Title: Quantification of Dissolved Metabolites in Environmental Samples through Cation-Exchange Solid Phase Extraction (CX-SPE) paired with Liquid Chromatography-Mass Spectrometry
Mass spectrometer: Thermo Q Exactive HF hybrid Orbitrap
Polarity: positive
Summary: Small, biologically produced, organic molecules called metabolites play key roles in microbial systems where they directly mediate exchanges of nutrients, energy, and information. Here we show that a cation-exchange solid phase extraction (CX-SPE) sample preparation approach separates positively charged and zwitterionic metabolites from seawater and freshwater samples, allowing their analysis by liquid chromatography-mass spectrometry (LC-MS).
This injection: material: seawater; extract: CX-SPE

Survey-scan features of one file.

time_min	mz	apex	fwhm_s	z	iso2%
14.38	73.077	9.2e5	4	-	-
14.38	60.058	5.1e5	35	-	-
14.38	111.092	2.5e5	4	-	-
14.38	85.077	2.3e5	4	-	-
14.61	156.949	1.5e5	14	-	-
14.72	164.921	7.9e5	14	-	-
14.72	204.913	1.7e5	14	-	-
14.76	284.870	2.0e5	9	-	-
14.79	60.058	4.9e5	6	-	-
14.82	257.092	2.2e5	9	1	-
14.82	257.933	1.5e5	19	-	-
14.89	215.081	2.6e6	16	-	-
14.89	248.022	1.6e5	11	-	-
14.90	133.028	6.4e5	11	-	-
14.90	60.058	5.6e5	10	-	-
14.90	137.983	4.1e5	16	-	-
14.92	252.977	1.7e5	14	-	-
15.00	60.058	5.5e5	16	-	-
15.05	262.888	8.1e5	13	-	-
15.05	142.939	8.0e5	35	-	-
15.05	382.837	3.1e5	10	-	-
15.06	270.148	1.7e6	25	1	7
15.10	284.870	2.3e5	16	-	-
15.10	354.027	1.5e5	24	1	8
15.20	164.921	8.7e5	85	-	-
15.23	204.913	2.4e5	119	-	-
15.23	114.092	1.9e5	13	-	-
15.23	100.076	1.9e5	121	-	-
15.28	60.058	4.8e5	6	-	-
15.30	87.056	1.8e5	162	-	-
15.49	60.058	4.8e5	8	-	-
15.69	60.058	5.2e5	11	-	-
15.77	60.058	5.0e5	8	-	-
15.95	87.092	1.9e5	4	-	-
16.10	60.058	5.7e5	43	-	-
16.25	87.056	1.6e5	8	-	-
16.61	60.058	4.9e5	5	-	-
16.92	60.058	5.9e5	22	-	-
17.07	60.058	5.9e5	6	-	-
17.22	60.058	5.6e5	10	-	-
